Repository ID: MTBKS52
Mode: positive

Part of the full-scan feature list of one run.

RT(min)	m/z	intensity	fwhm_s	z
0.06	185.992	2.2e1	4	-
0.07	135.949	1.2e1	6	-
0.08	128.952	2.2e1	5	-
0.08	160.985	9.8e0	4	-
0.08	151.948	5.1e0	3	-
0.09	117.943	2.4e1	5	-
0.09	114.972	9.1e0	4	-
0.10	258.893	1.2e1	6	-
0.11	139.970	1.8e1	4	-
0.11	159.961	6.6e0	4	-
0.13	186.969	2.2e1	4	-
0.13	107.955	5.1e0	6	-
0.14	149.956	1.1e1	5	-
0.14	112.957	9.1e0	6	-
0.14	107.070	6.8e0	3	-
0.15	142.967	2.2e1	6	-
0.16	303.902	7.1e0	3	-
0.17	115.964	6.1e0	4	-
0.20	114.970	1.0e1	4	-
0.21	135.946	1.2e1	5	-
0.23	201.014	1.4e1	4	-
0.24	159.969	8.1e0	3	-
0.24	146.940	5.1e0	5	-
0.25	258.888	9.1e0	7	-
0.25	111.024	6.1e0	3	-
0.25	185.985	1.7e1	4	-
0.27	144.961	6.1e0	5	-
0.30	130.974	2.7e1	4	-
0.30	145.938	2.4e1	4	-
0.30	185.991	1.8e1	5	-
0.30	115.966	7.1e0	6	-
0.30	102.959	6.1e0	3	-
0.31	130.969	3.5e1	26	-
0.31	102.093	2.1e1	3	-
0.31	201.017	1.4e1	4	-
0.33	140.976	6.1e0	5	-
0.34	143.963	2.6e1	6	-
0.35	102.949	7.1e0	4	-
0.35	112.970	5.1e0	4	-
0.36	107.955	6.1e0	6	-
0.39	186.961	2.0e1	6	-
0.39	202.018	5.7e0	4	-
0.41	130.973	2.5e1	6	-
0.41	142.968	1.7e1	10	-
0.41	139.967	1.4e1	5	-
0.41	114.964	8.1e0	2	-
0.41	111.974	8.1e0	4	-
0.41	144.960	6.1e0	7	-
0.42	102.094	2.3e1	5	-
0.42	159.969	7.1e0	6	-
0.43	117.942	1.8e1	4	-
0.46	128.030	5.1e0	9	-
0.47	186.965	2.1e1	4	-
0.47	140.997	5.1e0	6	-
0.48	155.007	2.7e1	6	-
0.48	117.936	1.7e1	6	-
0.50	174.034	7.1e0	5	-
0.50	163.956	5.1e0	6	-
0.52	135.950	1.2e1	10	-
0.52	195.908	5.1e0	5	-
0.53	102.097	1.8e1	10	-
0.53	125.962	5.1e0	3	-
0.55	118.945	1.6e1	3	-
0.56	142.966	1.5e1	3	-
0.57	102.092	2.2e1	5	-
0.57	185.983	2.0e1	4	-
0.57	102.019	6.1e0	3	-
0.58	139.966	1.5e1	8	-
0.58	107.959	8.1e0	5	-
0.58	107.072	5.1e0	7	-
0.60	139.971	2.2e1	5	-
0.62	155.003	3.2e1	11	-
0.62	128.954	2.7e1	5	-
0.62	114.967	1.0e1	7	-
0.62	100.934	5.1e0	6	-
0.63	163.944	9.1e0	4	-
0.63	121.129	5.1e0	8	-
0.63	143.963	2.5e1	5	-
0.65	107.077	5.1e0	4	-
0.66	102.093	1.9e1	8	-
0.70	701.804	3.5e1	4	-
0.70	755.861	3.3e1	3	-
0.70	754.857	3.2e1	3	-
0.70	117.948	3.1e1	4	-
0.70	148.052	1.2e1	3	-
0.71	528.883	4.2e1	3	-
0.71	452.909	3.9e1	3	-
0.71	498.914	3.8e1	3	-
0.71	171.070	3.8e1	3	-
0.71	442.883	3.5e1	4	-
0.71	172.069	3.2e1	3	-
0.71	110.267	2.5e1	3	-
0.71	559.845	2.0e1	3	-
0.71	729.856	1.5e1	3	-
0.71	125.041	1.2e1	2	-
0.72	612.887	3.9e1	4	-
0.72	133.003	3.3e1	4	-
0.72	497.911	2.7e1	2	-
0.72	614.864	2.6e1	4	-
0.72	156.013	2.1e1	5	-
0.73	327.900	4.4e1	3	-
0.73	105.008	3.3e1	4	-
0.73	303.080	1.7e1	3	-
0.73	145.949	1.6e1	3	-
0.73	813.788	8.1e0	4	-
0.74	153.950	1.2e1	2	-
0.74	149.958	2.4e1	4	-
0.83	166.920	4.1e1	2	-
0.84	116.037	2.4e1	3	-
0.85	120.068	3.9e1	4	-
0.85	298.993	3.8e1	4	-
0.89	203.056	3.7e1	4	-
0.93	432.168	3.4e1	3	-
0.94	134.050	3.5e1	5	-
0.94	1080.274	3.2e1	3	-
0.94	115.043	3.2e1	4	-
0.94	112.053	2.9e1	2	-
0.95	109.032	3.3e1	2	-
0.95	477.172	2.0e1	3	-
0.95	184.074	1.8e1	5	-
0.95	149.068	1.5e1	5	-
0.95	839.121	1.3e1	6	-
0.96	134.046	3.8e1	7	-
0.96	837.133	3.3e1	7	-
0.96	525.666	2.7e1	3	-
0.96	382.341	2.3e1	4	-
0.96	322.089	4.5e1	4	2
0.96	1201.246	3.2e1	3	-
0.97	644.186	2.3e1	3	-
0.98	531.068	3.7e1	6	-
0.98	499.111	3.4e1	4	-
0.98	874.088	2.4e1	4	-
0.98	494.015	1.5e1	3	-
0.99	603.061	2.2e1	2	-
0.99	532.088	9.1e0	5	-
0.99	184.071	8.1e0	5	-
1.00	434.010	1.1e1	4	-
1.01	433.025	2.2e1	6	-
1.01	486.033	1.9e1	5	-
1.02	325.129	1.6e1	4	-
1.03	435.016	1.4e1	4	-
1.04	247.048	4.6e1	7	-
1.04	561.944	8.1e0	4	-
1.06	157.017	3.0e1	7	-
1.07	229.982	1.7e1	4	-
1.07	305.133	9.1e0	7	-
1.07	105.108	5.1e0	5	-
1.07	116.042	6.1e0	6	-
1.09	334.983	2.2e1	5	-
1.10	319.986	8.1e0	4	-
1.11	189.044	2.1e1	4	-
1.11	134.050	1.6e1	4	-
1.11	111.046	6.1e0	5	-
1.12	205.955	3.2e1	5	-
1.12	277.128	9.1e0	4	-
1.13	382.085	4.1e1	2	-
1.13	361.996	1.5e1	6	-
1.13	229.970	1.5e1	4	-
1.14	334.979	1.4e1	4	-
1.15	363.008	3.4e1	3	-
1.15	247.041	2.2e1	9	-
1.15	102.095	2.0e1	6	-
1.15	159.945	1.0e1	4	-
1.15	130.972	8.1e0	3	-
1.15	120.080	5.1e0	4	-
1.16	333.968	1.5e1	5	-
1.18	141.960	3.2e1	8	-
1.18	131.055	7.1e0	3	-
1.19	130.051	3.7e1	6	-
1.19	314.083	9.4e0	3	-
1.19	305.142	7.1e0	4	-
1.20	125.022	1.5e1	3	-
1.22	138.057	9.1e0	4	-
1.23	141.021	1.1e1	6	-
1.23	435.037	8.1e0	6	-
1.24	277.111	3.5e1	3	-
1.24	275.995	1.9e1	4	-
1.24	145.962	1.3e1	6	-
1.26	222.065	8.4e0	7	-
1.26	404.979	7.1e0	6	-
1.26	438.041	6.1e0	6	-
1.28	152.062	1.9e1	6	-
1.28	102.097	1.6e1	5	-
1.28	101.027	1.6e1	4	-
1.29	155.004	1.4e1	6	-
1.29	115.041	1.7e1	9	-
1.30	143.040	2.4e1	15	-
1.30	279.031	6.1e0	4	-
1.31	189.041	2.2e1	13	-
1.31	157.019	2.1e1	4	-
1.31	115.043	1.7e1	5	-
1.31	129.020	1.5e1	7	-
1.32	124.042	2.0e1	3	-
1.32	175.123	1.1e1	5	-
1.33	463.982	9.1e0	5	-
1.34	102.053	5.1e0	5	-
1.34	392.992	5.1e0	4	-
1.35	286.976	1.0e1	4	-
1.37	277.036	3.5e1	5	-
1.37	102.096	2.1e1	13	-
1.38	114.975	9.5e0	7	-
1.39	143.960	1.5e1	11	-
1.39	127.040	1.0e1	4	-
1.40	117.934	6.1e0	4	-
1.40	431.971	1.6e1	3	-
1.40	283.952	1.3e1	4	-
1.40	401.948	6.1e0	4	-
1.40	358.947	5.1e0	4	-
1.41	134.043	1.3e1	5	-
1.41	107.070	7.2e0	3	-
1.41	343.986	5.1e0	3	-
1.42	113.968	2.9e1	25	-
1.42	317.979	5.7e0	3	-
1.43	419.969	2.4e1	6	-
1.43	118.088	8.8e0	5	-
1.44	104.056	2.6e1	4	-
1.44	453.972	1.7e1	3	-
1.44	275.995	9.1e0	4	-
1.45	130.053	2.8e1	10	-
1.45	601.064	5.1e0	8	-
1.47	285.940	9.1e0	4	-
1.48	102.093	1.8e1	4	-
1.49	244.995	2.0e1	6	-
1.49	665.117	1.6e1	3	-
1.49	137.048	5.1e0	4	-
1.50	391.984	2.6e1	4	-
1.50	542.073	2.4e1	3	-
1.50	123.011	1.7e1	3	-
1.50	588.064	1.0e1	5	-
1.51	291.961	2.8e1	4	-
1.51	396.018	1.4e1	6	-
1.51	322.089	1.8e1	5	2
1.51	444.983	7.9e0	4	-
1.51	470.985	6.1e0	4	-
1.52	215.022	4.0e1	5	-
1.52	247.132	2.5e1	3	-
1.52	682.914	2.4e1	4	-
1.52	381.087	2.3e1	6	-
1.52	347.976	2.0e1	4	-
1.52	392.988	1.0e1	5	-
1.53	335.950	4.1e1	4	-
1.53	115.039	7.1e0	3	-
1.54	175.027	4.1e1	7	-
1.54	314.977	1.3e1	4	-
1.55	263.969	3.1e1	4	-
1.55	201.963	2.7e1	9	-
1.56	673.185	4.1e1	4	-
1.56	148.063	2.1e1	3	-
1.58	114.968	1.4e1	4	-
1.58	117.940	8.1e0	5	-
1.59	188.102	8.1e0	4	-
1.59	391.014	6.1e0	5	-
1.59	149.951	5.1e0	5	-
1.63	613.140	6.0e0	3	-
1.64	307.080	1.5e1	3	-
1.65	115.960	6.1e0	5	-
1.66	102.092	1.9e1	7	-
1.66	156.963	5.1e0	5	-
1.67	322.082	1.7e1	5	-
1.67	158.970	2.6e1	3	-
1.67	113.964	2.5e1	4	-
1.67	102.098	1.9e1	7	-
1.67	307.087	1.9e1	2	-
1.68	155.006	2.8e1	6	-
1.68	107.075	7.1e0	9	-
1.69	201.019	1.1e1	3	-
1.69	160.987	5.1e0	6	-
1.70	127.046	1.3e1	3	-
1.70	118.946	8.1e0	5	-
1.71	124.046	1.2e1	5	-
1.72	143.037	1.3e1	5	-
1.72	128.954	2.3e1	10	-
1.72	130.968	2.2e1	2	-
1.73	145.959	1.5e1	3	-
1.74	127.041	1.2e1	7	-
1.75	135.947	1.0e1	7	-
1.76	128.033	9.1e0	4	-
1.77	117.937	1.2e1	4	-
1.77	148.057	9.1e0	6	-
1.77	245.020	9.0e0	2	-
1.77	157.018	7.9e0	7	-
1.78	186.964	7.7e0	3	-
1.78	182.965	7.1e0	4	-
1.78	118.950	5.1e0	8	-
1.79	645.162	4.0e1	4	-
1.80	696.078	4.5e1	3	1
1.80	121.068	1.9e1	5	-
1.80	169.023	1.4e1	6	-
1.81	538.130	3.9e1	9	-
1.81	385.094	3.6e1	3	-
1.82	142.963	9.1e0	5	-
1.83	185.955	1.3e1	3	-
1.84	130.973	2.7e1	9	-
1.85	385.132	1.1e1	4	-
1.85	115.045	8.5e0	3	-
1.88	666.084	3.5e1	3	-
1.88	298.569	2.5e1	3	-
1.88	334.028	9.1e0	4	-
1.88	145.015	7.8e0	5	-
1.88	104.110	6.6e0	6	-
1.89	290.987	3.1e1	4	-
1.89	152.061	2.7e1	3	-
1.89	217.960	2.1e1	4	-
1.89	145.929	7.1e0	5	-
1.90	114.973	8.1e0	5	-
1.91	115.965	1.1e1	2	-
1.93	241.160	3.5e1	6	-
1.94	205.039	3.8e1	7	-
1.94	159.025	1.1e1	3	-
1.94	158.970	2.8e1	5	-
1.94	112.962	9.1e0	6	-
1.95	348.069	2.5e1	4	-
1.97	149.961	6.1e0	5	-
1.98	121.068	2.5e1	3	-
1.99	156.970	5.1e0	3	-
2.00	143.961	1.1e1	7	-
2.00	137.069	1.0e1	5	-
2.00	117.935	6.1e0	4	-
2.00	158.007	7.1e0	6	-
2.00	129.102	5.1e0	4	-
2.01	128.953	3.4e1	4	-
2.01	159.965	5.1e0	5	-
2.01	100.509	5.1e0	6	-
2.02	281.058	5.1e0	3	-
2.04	130.969	2.5e1	8	-
2.04	780.326	1.2e1	5	-
2.04	111.026	9.1e0	9	-
2.05	474.224	6.3e0	3	-
2.05	478.225	6.1e0	3	-
2.06	116.070	1.3e1	5	-
2.07	104.111	5.1e0	2	-
2.09	239.108	1.4e1	2	-
2.09	142.966	1.0e1	4	-
2.11	158.966	4.5e1	17	-
2.11	130.973	2.7e1	6	-
2.11	261.152	2.6e1	2	-
2.11	114.976	1.1e1	6	-
2.11	112.970	6.8e0	5	-
2.11	112.018	5.1e0	3	-
2.11	184.974	5.2e0	4	-
2.12	322.084	1.4e1	6	-
2.12	121.125	5.1e0	3	-
2.13	334.163	4.5e1	4	-
2.13	115.966	1.0e1	5	-
2.15	102.096	2.7e1	8	-
2.15	186.959	1.7e1	5	-
2.15	143.966	1.6e1	3	-
2.15	112.958	8.1e0	5	-
2.16	135.949	7.1e0	4	-
2.17	130.970	3.0e1	7	-
2.20	175.095	7.1e0	3	-
2.21	128.954	3.8e1	14	-
2.22	155.006	3.9e1	8	-
2.22	569.145	1.0e1	4	-
2.22	152.065	6.1e0	3	-
2.25	142.968	7.2e0	6	-
2.26	107.075	8.5e0	5	-
2.27	366.071	8.1e0	6	-
2.28	112.974	6.1e0	4	-
2.29	223.071	5.1e0	4	-
2.30	143.966	1.2e1	4	-
2.31	638.185	9.1e0	4	-
2.32	206.054	2.4e1	2	-
2.32	141.058	8.1e0	3	-
2.33	100.512	8.1e0	9	-
2.33	107.069	5.1e0	4	-
2.33	189.128	4.0e1	3	-
2.33	111.021	1.9e1	4	-
2.33	253.122	7.1e0	3	-
2.33	100.507	5.1e0	5	-
2.34	283.136	3.2e1	3	-
2.34	182.986	8.1e0	4	-
2.35	275.106	6.5e0	6	-
2.36	115.966	1.1e1	8	-
2.37	155.005	3.3e1	6	-
2.38	171.148	5.1e0	6	-
2.39	166.095	1.1e1	4	-
2.39	215.149	1.1e1	4	-
2.40	217.157	2.7e1	3	-
2.40	215.140	1.2e1	5	-
2.40	376.186	8.1e0	4	-
2.40	386.008	5.1e0	4	-
2.41	143.961	1.3e1	4	-
2.42	162.026	1.1e1	4	-
2.42	149.959	7.1e0	4	-
2.43	155.010	3.2e1	8	-
2.43	186.960	1.8e1	9	-
2.43	179.064	1.2e1	4	-
2.44	111.980	1.2e1	4	-
2.44	187.062	1.8e1	4	-
2.44	112.962	1.4e1	5	-
2.45	139.975	9.2e0	5	-
2.45	185.943	7.1e0	6	-
2.45	157.057	6.1e0	4	-
2.47	130.055	5.1e0	7	-
2.48	102.093	2.5e1	18	-
2.49	139.963	8.6e0	3	-
2.49	155.008	4.1e1	4	-
2.49	114.975	1.4e1	11	-
2.51	116.074	1.4e1	2	-
